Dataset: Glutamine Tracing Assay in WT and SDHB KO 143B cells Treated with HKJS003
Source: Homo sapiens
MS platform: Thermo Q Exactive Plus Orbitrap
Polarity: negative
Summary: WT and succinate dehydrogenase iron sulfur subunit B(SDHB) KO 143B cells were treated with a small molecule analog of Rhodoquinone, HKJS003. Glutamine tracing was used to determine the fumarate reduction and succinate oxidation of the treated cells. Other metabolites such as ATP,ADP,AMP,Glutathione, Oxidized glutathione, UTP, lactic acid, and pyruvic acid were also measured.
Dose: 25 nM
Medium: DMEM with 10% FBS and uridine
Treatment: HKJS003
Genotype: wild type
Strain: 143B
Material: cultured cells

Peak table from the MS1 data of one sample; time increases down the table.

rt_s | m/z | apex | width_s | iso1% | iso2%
296 | 245.067 | 7.0e4 | 14 | - | -
297 | 110.024 | 2.8e5 | 36 | - | -
297 | 119.043 | 1.2e5 | 17 | - | -
297 | 121.059 | 1.1e5 | 16 | - | -
297 | 160.070 | 1.0e5 | 46 | - | -
297 | 141.066 | 9.6e4 | 19 | - | -
297 | 113.023 | 8.1e4 | 30 | - | -
297 | 199.081 | 6.3e4 | 7 | - | -
297 | 103.034 | 5.8e4 | 9 | - | -
297 | 97.028 | 5.1e4 | 7 | - | -
297 | 131.060 | 5.0e4 | 6 | - | -
299 | 111.044 | 6.3e4 | 13 | - | -
300 | 338.037 | 1.1e5 | 19 | - | -
300 | 124.039 | 7.8e4 | 7 | - | -
300 | 310.029 | 5.1e4 | 22 | - | -
301 | 305.037 | 8.4e4 | 20 | - | -
302 | 135.067 | 2.6e5 | 39 | - | -
302 | 215.068 | 7.8e4 | 13 | - | -
302 | 169.123 | 7.5e4 | 6 | - | -
302 | 192.077 | 7.4e4 | 6 | - | -
302 | 188.082 | 7.4e4 | 6 | - | -
302 | 245.078 | 6.9e4 | 13 | - | -
302 | 168.049 | 5.2e4 | 6 | - | -
302 | 222.062 | 5.0e4 | 10 | - | -
303 | 89.013 | 2.2e5 | 13 | - | -
303 | 249.049 | 1.3e5 | 23 | - | -
303 | 187.073 | 9.5e4 | 9 | - | -
303 | 149.082 | 8.3e4 | 16 | - | -
303 | 189.089 | 7.6e4 | 14 | - | -
303 | 139.014 | 7.0e4 | 16 | - | -
303 | 153.066 | 6.4e4 | 10 | - | -
305 | 117.020 | 3.2e5 | 13 | - | -
305 | 97.003 | 1.5e5 | 26 | - | -
305 | 84.019 | 1.2e5 | 14 | - | -
305 | 108.032 | 1.1e5 | 10 | - | -
305 | 190.062 | 9.4e4 | 26 | - | -
305 | 93.045 | 8.2e4 | 26 | - | -
305 | 168.041 | 7.4e4 | 10 | - | -
305 | 148.070 | 6.5e4 | 14 | - | -
305 | 147.075 | 6.2e4 | 6 | - | -
305 | 101.034 | 5.9e4 | 7 | - | -
305 | 221.068 | 5.3e4 | 7 | - | -
306 | 155.035 | 2.1e5 | 23 | - | -
306 | 137.046 | 1.3e5 | 23 | - | -
306 | 96.044 | 1.2e5 | 13 | - | -
306 | 135.038 | 1.0e5 | 50 | - | -
306 | 103.034 | 9.5e4 | 7 | - | -
306 | 129.030 | 7.3e4 | 7 | - | -
306 | 280.096 | 6.8e4 | 4 | - | -
306 | 229.073 | 6.6e4 | 10 | - | -
306 | 270.111 | 6.6e4 | 13 | - | -
306 | 145.086 | 6.4e4 | 7 | - | -
306 | 164.057 | 6.0e4 | 9 | - | -
306 | 221.104 | 5.2e4 | 9 | - | -
307 | 80.010 | 1.2e5 | 298 | - | -
307 | 155.071 | 7.2e4 | 14 | - | -
307 | 200.173 | 6.4e4 | 13 | - | -
307 | 111.044 | 6.0e4 | 7 | - | -
309 | 292.141 | 7.6e4 | 22 | - | -
309 | 192.077 | 6.6e4 | 7 | - | -
310 | 160.061 | 3.0e5 | 29 | - | -
310 | 194.905 | 2.6e5 | 133 | - | -
310 | 92.033 | 2.6e5 | 6 | - | -
310 | 91.039 | 2.1e5 | 22 | - | -
310 | 178.903 | 7.6e4 | 24 | - | -
312 | 160.070 | 9.0e4 | 10 | - | -
312 | 228.932 | 8.8e4 | 16 | - | -
312 | 214.109 | 8.5e4 | 30 | - | -
312 | 122.966 | 7.3e4 | 22 | - | -
312 | 169.123 | 6.0e4 | 13 | - | -
312 | 229.121 | 5.0e4 | 3 | - | -
313 | 228.089 | 2.9e5 | 10 | - | -
313 | 230.105 | 2.6e5 | 4 | 18 | -
313 | 117.020 | 2.6e5 | 7 | - | -
313 | 288.986 | 2.2e5 | 13 | - | -
313 | 270.976 | 2.1e5 | 14 | - | -
313 | 229.084 | 1.9e5 | 4 | - | -
313 | 223.074 | 1.8e5 | 4 | - | -
313 | 162.959 | 1.7e5 | 37 | - | -
313 | 240.089 | 1.6e5 | 3 | - | -
313 | 115.050 | 1.4e5 | 49 | - | -
313 | 253.085 | 1.2e5 | 6 | - | -
313 | 219.088 | 1.2e5 | 22 | - | -
313 | 79.029 | 1.2e5 | 29 | - | -
313 | 72.992 | 1.1e5 | 26 | - | -
313 | 218.068 | 1.1e5 | 17 | - | -
313 | 153.066 | 1.0e5 | 7 | - | -
313 | 124.039 | 1.0e5 | 16 | - | -
313 | 229.073 | 9.6e4 | 4 | - | -
313 | 95.060 | 9.2e4 | 65 | - | -
313 | 139.975 | 8.9e4 | 9 | - | -
313 | 220.084 | 8.8e4 | 4 | - | -
313 | 234.100 | 8.5e4 | 4 | - | -
313 | 126.055 | 8.2e4 | 6 | - | -
313 | 250.085 | 7.9e4 | 4 | - | -
313 | 96.044 | 7.9e4 | 27 | - | -
313 | 276.101 | 7.8e4 | 7 | - | -
313 | 139.062 | 7.6e4 | 20 | - | -
313 | 168.041 | 7.4e4 | 6 | - | -
313 | 285.111 | 7.3e4 | 6 | - | -
313 | 173.118 | 7.3e4 | 13 | - | -
313 | 199.098 | 6.9e4 | 6 | - | -
313 | 153.091 | 6.8e4 | 35 | - | -
313 | 280.132 | 6.5e4 | 4 | - | -
313 | 295.107 | 6.4e4 | 4 | - | -
313 | 134.059 | 6.3e4 | 6 | - | -
313 | 238.073 | 6.2e4 | 6 | - | -
313 | 97.110 | 6.0e4 | 7 | - | -
314 | 221.012 | 1.6e5 | 6 | - | -
315 | 115.020 | 2.2e5 | 13 | - | -
315 | 89.034 | 1.9e5 | 10 | - | -
315 | 126.019 | 1.2e5 | 20 | - | -
315 | 192.998 | 1.1e5 | 13 | - | -
315 | 206.046 | 8.4e4 | 33 | - | -
315 | 112.003 | 7.4e4 | 20 | - | -
315 | 124.014 | 6.6e4 | 7 | - | -
315 | 269.979 | 5.7e4 | 14 | - | -
316 | 71.013 | 2.4e5 | 20 | - | -
316 | 89.012 | 2.0e5 | 12 | - | -
316 | 117.045 | 1.4e5 | 63 | - | -
316 | 238.085 | 9.6e4 | 7 | - | -
316 | 254.116 | 7.8e4 | 4 | - | -
316 | 242.068 | 7.8e4 | 7 | - | -
316 | 292.132 | 7.0e4 | 4 | - | -
316 | 163.050 | 6.1e4 | 9 | - | -
316 | 89.039 | 6.1e4 | 7 | - | -
318 | 146.045 | 2.9e5 | 13 | - | -
318 | 145.086 | 6.8e4 | 10 | - | -
318 | 97.028 | 5.3e4 | 6 | - | -
318 | 287.990 | 5.0e4 | 12 | - | -
319 | 226.084 | 1.2e5 | 20 | - | -
320 | 190.050 | 8.2e4 | 10 | - | -
320 | 111.008 | 6.4e4 | 6 | - | -
320 | 207.077 | 5.3e4 | 7 | - | -
320 | 99.008 | 5.2e4 | 7 | - | -
321 | 396.146 | 7.2e4 | 14 | 17 | -
322 | 167.057 | 1.4e5 | 88 | - | -
322 | 201.089 | 1.1e5 | 14 | - | -
322 | 265.121 | 8.7e4 | 6 | - | -
322 | 137.071 | 8.7e4 | 17 | - | -
322 | 216.052 | 6.0e4 | 7 | - | -
322 | 221.104 | 5.7e4 | 7 | - | -
322 | 269.080 | 5.1e4 | 4 | - | -
322 | 262.095 | 4.9e4 | 6 | - | -
323 | 103.039 | 1.7e5 | 52 | - | -
323 | 115.029 | 1.6e5 | 40 | - | -
323 | 218.068 | 9.8e4 | 6 | - | -
323 | 313.931 | 9.7e4 | 18 | - | -
323 | 135.038 | 9.6e4 | 11 | - | -
323 | 172.051 | 9.1e4 | 7 | - | -
323 | 276.044 | 7.6e4 | 11 | - | -
324 | 304.053 | 8.3e4 | 16 | - | -
325 | 117.020 | 3.1e5 | 10 | - | -
325 | 155.036 | 2.3e5 | 56 | - | -
325 | 219.077 | 2.1e5 | 17 | - | -
325 | 199.062 | 2.1e5 | 56 | - | -
325 | 215.064 | 2.0e5 | 14 | - | -
325 | 283.164 | 1.5e5 | 14 | 8 | -
325 | 118.004 | 1.1e5 | 11 | - | -
325 | 127.075 | 1.1e5 | 190 | - | -
325 | 209.949 | 8.0e4 | 9 | - | -
325 | 552.298 | 6.8e4 | 59 | - | -
325 | 180.041 | 6.5e4 | 10 | - | -
325 | 273.111 | 6.5e4 | 9 | - | -
325 | 188.077 | 6.2e4 | 6 | - | -
325 | 284.161 | 5.0e4 | 16 | - | -
325 | 260.116 | 4.9e4 | 10 | - | -
326 | 89.026 | 2.9e5 | 13 | - | -
326 | 237.089 | 2.5e5 | 11 | - | -
326 | 223.074 | 1.6e5 | 11 | - | -
326 | 240.089 | 1.6e5 | 7 | - | -
326 | 106.044 | 1.4e5 | 6 | - | -
326 | 227.105 | 1.3e5 | 13 | - | -
326 | 227.069 | 1.1e5 | 10 | - | -
326 | 189.089 | 9.7e4 | 10 | - | -
326 | 226.109 | 9.5e4 | 11 | - | -
326 | 124.014 | 9.5e4 | 7 | - | -
326 | 170.079 | 9.1e4 | 11 | - | -
326 | 270.111 | 7.7e4 | 7 | - | -
326 | 268.096 | 7.6e4 | 13 | - | -
326 | 153.091 | 7.6e4 | 14 | - | -
326 | 231.089 | 7.3e4 | 9 | - | -
326 | 254.105 | 7.2e4 | 10 | - | -
326 | 285.111 | 7.2e4 | 11 | - | -
326 | 194.057 | 7.0e4 | 9 | - | -
326 | 258.100 | 7.0e4 | 7 | - | -
326 | 220.084 | 6.9e4 | 10 | - | -
326 | 238.073 | 6.7e4 | 16 | - | -
326 | 244.120 | 6.4e4 | 7 | - | -
326 | 245.116 | 6.4e4 | 6 | - | -
326 | 233.104 | 5.5e4 | 9 | - | -
326 | 284.127 | 5.3e4 | 6 | - | -
326 | 290.116 | 5.3e4 | 7 | - | -
326 | 283.095 | 5.2e4 | 6 | - | -
326 | 298.106 | 5.1e4 | 7 | - | -
328 | 113.060 | 9.8e4 | 24 | - | -
328 | 173.118 | 8.8e4 | 40 | - | -
328 | 126.055 | 8.7e4 | 23 | - | -
328 | 159.102 | 7.7e4 | 13 | - | -
328 | 139.975 | 6.5e4 | 19 | - | -
329 | 228.089 | 3.0e5 | 14 | - | -
329 | 239.105 | 2.6e5 | 11 | - | -
329 | 117.020 | 2.4e5 | 4 | - | -
329 | 204.089 | 2.1e5 | 88 | - | -
329 | 243.100 | 2.1e5 | 14 | - | -
329 | 241.084 | 1.7e5 | 11 | 8 | -
329 | 226.073 | 1.7e5 | 9 | - | -
329 | 232.084 | 1.6e5 | 11 | - | -
329 | 266.116 | 1.2e5 | 13 | - | -
329 | 269.116 | 1.2e5 | 13 | - | -
329 | 106.036 | 1.2e5 | 22 | - | -
329 | 282.111 | 1.0e5 | 13 | - | -
329 | 122.054 | 9.7e4 | 17 | - | -
329 | 264.101 | 9.4e4 | 13 | - | -
329 | 160.070 | 9.1e4 | 7 | - | -
329 | 278.116 | 8.6e4 | 14 | - | -
329 | 234.100 | 8.2e4 | 4 | - | -
329 | 271.095 | 8.1e4 | 7 | - | -
329 | 240.100 | 8.1e4 | 11 | - | -
329 | 195.067 | 8.1e4 | 10 | - | -
329 | 239.069 | 8.1e4 | 10 | - | -
329 | 110.071 | 7.2e4 | 9 | - | -
329 | 93.045 | 7.0e4 | 16 | - | -
329 | 296.127 | 6.9e4 | 9 | - | -
329 | 250.085 | 6.0e4 | 17 | - | -
329 | 256.095 | 5.9e4 | 10 | - | -
329 | 265.085 | 5.6e4 | 7 | - | -
329 | 221.068 | 5.1e4 | 6 | - | -
329 | 221.104 | 5.1e4 | 6 | - | -
331 | 309.072 | 9.3e4 | 18 | - | -
332 | 287.090 | 9.3e4 | 22 | - | -
332 | 103.998 | 7.2e4 | 11 | - | -
332 | 183.138 | 5.2e4 | 9 | - | -
332 | 156.066 | 5.0e4 | 6 | - | -
333 | 246.076 | 1.9e5 | 14 | - | -
333 | 222.078 | 9.6e4 | 19 | - | -
333 | 268.058 | 7.8e4 | 14 | - | -
333 | 150.001 | 6.4e4 | 6 | - | -
335 | 223.090 | 2.6e5 | 17 | - | -
335 | 129.031 | 1.6e5 | 7 | - | -
335 | 223.097 | 8.1e4 | 17 | - | -
335 | 111.044 | 6.0e4 | 9 | - | -
335 | 186.158 | 5.9e4 | 10 | - | -
335 | 149.082 | 5.6e4 | 7 | - | -
336 | 217.083 | 2.3e5 | 17 | - | -
336 | 117.020 | 1.8e5 | 7 | - | -
336 | 150.016 | 1.2e5 | 17 | - | -
336 | 137.986 | 1.1e5 | 39 | - | -
336 | 142.050 | 8.7e4 | 22 | - | -
336 | 206.083 | 8.7e4 | 10 | - | -
336 | 213.013 | 8.6e4 | 17 | - | -
336 | 99.044 | 8.5e4 | 10 | - | -
336 | 106.043 | 8.3e4 | 7 | - | -
336 | 74.992 | 7.4e4 | 10 | - | -
336 | 207.012 | 7.2e4 | 14 | - | -
336 | 169.123 | 7.0e4 | 23 | - | -
336 | 145.086 | 6.6e4 | 19 | - | -
336 | 178.073 | 5.5e4 | 10 | - | -
336 | 176.065 | 5.2e4 | 6 | - | -
336 | 247.094 | 5.0e4 | 14 | - | -
338 | 141.091 | 1.2e5 | 313 | - | -
338 | 199.134 | 1.1e5 | 52 | - | -
338 | 134.053 | 1.1e5 | 9 | - | -
338 | 180.989 | 7.8e4 | 14 | - | -
338 | 266.090 | 7.5e4 | 14 | - | -
338 | 99.008 | 6.1e4 | 10 | - | -
338 | 132.048 | 5.8e4 | 7 | - | -
338 | 153.066 | 5.7e4 | 6 | - | -
338 | 285.074 | 1.1e5 | 13 | - | -
339 | 291.088 | 1.5e5 | 10 | - | -
339 | 196.023 | 1.2e5 | 11 | - | -
339 | 287.126 | 8.6e4 | 17 | - | -
339 | 381.133 | 7.2e4 | 11 | - | -
341 | 129.031 | 2.5e5 | 11 | - | -
341 | 117.020 | 2.4e5 | 4 | - | -
341 | 130.092 | 1.2e5 | 19 | - | -
341 | 106.044 | 9.6e4 | 22 | - | -
341 | 126.904 | 7.8e4 | 9 | - | -
341 | 97.028 | 6.6e4 | 20 | - | -
342 | 219.026 | 2.6e5 | 17 | - | -
342 | 176.056 | 2.6e5 | 19 | - | -
342 | 132.087 | 2.6e5 | 34 | - | -
342 | 308.015 | 2.2e5 | 16 | - | -
342 | 132.041 | 1.9e5 | 14 | - | -
342 | 109.003 | 8.4e4 | 11 | - | -
342 | 302.001 | 8.4e4 | 14 | - | -
342 | 135.038 | 7.3e4 | 9 | - | -
342 | 164.115 | 7.0e4 | 27 | - | -
342 | 136.014 | 6.8e4 | 9 | - | -
342 | 180.041 | 6.5e4 | 11 | - | -
342 | 74.992 | 6.5e4 | 6 | - | -
342 | 112.003 | 5.9e4 | 14 | - | -
342 | 164.057 | 5.4e4 | 6 | - | -
342 | 122.967 | 5.3e4 | 6 | - | -
342 | 301.121 | 7.2e4 | 11 | - | -
343 | 267.074 | 1.3e5 | 14 | - | -
343 | 73.016 | 8.7e4 | 13 | - | -
343 | 188.082 | 5.8e4 | 13 | - | -
345 | 305.083 | 1.4e5 | 10 | - | -
345 | 130.093 | 1.3e5 | 7 | - | -
345 | 111.044 | 6.3e4 | 7 | - | -
345 | 208.934 | 6.3e4 | 10 | - | -
345 | 151.039 | 5.8e4 | 19 | - | -
346 | 130.050 | 1.2e5 | 19 | - | -
346 | 155.071 | 8.7e4 | 81 | - | -
346 | 128.071 | 8.2e4 | 26 | - | -
346 | 153.091 | 7.0e4 | 11 | - | -
346 | 150.001 | 6.8e4 | 13 | - | -
348 | 208.028 | 2.8e5 | 13 | - | -
348 | 230.105 | 2.4e5 | 4 | - | -
348 | 252.101 | 1.4e5 | 4 | - | -
348 | 230.068 | 1.1e5 | 4 | - | -
348 | 199.081 | 9.3e4 | 6 | - | -
348 | 181.051 | 8.1e4 | 6 | - | -
348 | 130.094 | 7.9e4 | 51 | - | -
348 | 256.085 | 7.8e4 | 120 | - | -
348 | 294.111 | 7.8e4 | 4 | - | -
348 | 241.121 | 7.7e4 | 4 | - | -
348 | 227.093 | 7.3e4 | 4 | - | -
348 | 206.163 | 6.8e4 | 11 | - | -
348 | 257.079 | 6.0e4 | 13 | - | -
348 | 226.093 | 5.9e4 | 4 | - | -
348 | 221.104 | 5.8e4 | 10 | - | -
349 | 319.077 | 2.7e5 | 13 | 11 | -
349 | 188.036 | 1.6e5 | 16 | - | -
349 | 149.040 | 1.0e5 | 13 | - | -
349 | 126.055 | 7.1e4 | 14 | - | -
349 | 360.121 | 5.8e4 | 9 | - | -
349 | 310.097 | 5.0e4 | 13 | - | -
351 | 229.073 | 6.6e4 | 16 | - | -
352 | 117.020 | 3.2e5 | 9 | - | -
352 | 150.039 | 2.2e5 | 14 | - | -
352 | 187.072 | 1.6e5 | 14 | - | -
352 | 136.014 | 9.4e4 | 10 | - | -
352 | 189.089 | 7.2e4 | 6 | - | -
352 | 215.057 | 6.7e4 | 22 | - | -
352 | 123.067 | 5.9e4 | 10 | - | -
352 | 288.061 | 5.5e4 | 13 | - | -
353 | 100.039 | 3.1e5 | 53 | - | -
353 | 233.021 | 2.0e5 | 18 | - | -
353 | 180.077 | 1.3e5 | 98 | - | -
353 | 374.116 | 1.1e5 | 11 | - | -
353 | 192.033 | 9.7e4 | 13 | - | -
353 | 73.016 | 9.3e4 | 6 | - | -
353 | 119.035 | 8.3e4 | 20 | - | -
353 | 107.060 | 7.4e4 | 23 | - | -
353 | 111.044 | 7.2e4 | 12 | - | -
353 | 176.065 | 6.0e4 | 9 | - | -
353 | 414.171 | 5.8e4 | 12 | 17 | -
353 | 233.104 | 5.8e4 | 4 | - | -
353 | 148.070 | 5.3e4 | 6 | - | -
355 | 150.043 | 1.4e5 | 13 | - | -
355 | 176.002 | 1.3e5 | 14 | - | -
355 | 265.057 | 1.1e5 | 13 | - | -
355 | 132.033 | 9.0e4 | 14 | - | -
355 | 112.003 | 8.6e4 | 17 | - | -
355 | 124.039 | 8.5e4 | 22 | - | -
355 | 128.071 | 7.9e4 | 12 | - | -
355 | 429.155 | 6.6e4 | 13 | 28 | -
355 | 164.057 | 6.1e4 | 7 | - | -
355 | 192.089 | 5.8e4 | 6 | - | -
356 | 199.098 | 8.7e4 | 84 | - | -
356 | 140.071 | 8.4e4 | 34 | - | -
356 | 99.044 | 7.9e4 | 9 | - | -
356 | 133.065 | 6.2e4 | 19 | - | -
356 | 245.079 | 5.7e4 | 13 | - | -
356 | 97.028 | 5.4e4 | 12 | - | -
358 | 124.990 | 8.7e4 | 12 | - | -
358 | 317.079 | 6.5e4 | 9 | - | -
358 | 78.958 | 6.0e4 | 9 | - | -
358 | 206.163 | 5.7e4 | 7 | - | -
359 | 147.042 | 1.4e5 | 16 | - | -
359 | 235.953 | 9.9e4 | 7 | - | -
359 | 180.989 | 7.5e4 | 6 | - | -
359 | 320.012 | 6.9e4 | 7 | - | -
361 | 167.034 | 1.4e5 | 13 | - | -
361 | 91.039 | 7.2e4 | 12 | - | -
362 | 231.023 | 1.9e5 | 14 | - | -
362 | 203.067 | 1.1e5 | 17 | - | -
362 | 168.027 | 8.7e4 | 12 | - | -
362 | 213.149 | 6.8e4 | 24 | - | -
362 | 258.921 | 6.6e4 | 78 | - | -
362 | 140.034 | 6.3e4 | 16 | - | -
362 | 271.132 | 5.3e4 | 7 | - | -
364 | 161.082 | 3.0e5 | 104 | - | -
364 | 113.035 | 2.9e5 | 29 | - | -
364 | 120.019 | 2.9e5 | 30 | - | -
364 | 166.061 | 2.9e5 | 59 | - | -
364 | 191.057 | 2.9e5 | 40 | - | -
364 | 174.078 | 2.8e5 | 30 | - | -
364 | 162.078 | 2.8e5 | 14 | - | -
364 | 140.046 | 2.7e5 | 16 | - | -
364 | 188.057 | 2.7e5 | 30 | - | -
364 | 119.060 | 2.6e5 | 92 | - | -
364 | 203.093 | 2.6e5 | 30 | - | -
364 | 139.050 | 2.6e5 | 111 | - | -
364 | 104.024 | 2.5e5 | 13 | - | -
364 | 151.050 | 2.3e5 | 114 | - | -
364 | 178.061 | 2.3e5 | 42 | - | -
364 | 158.072 | 2.3e5 | 30 | - | -
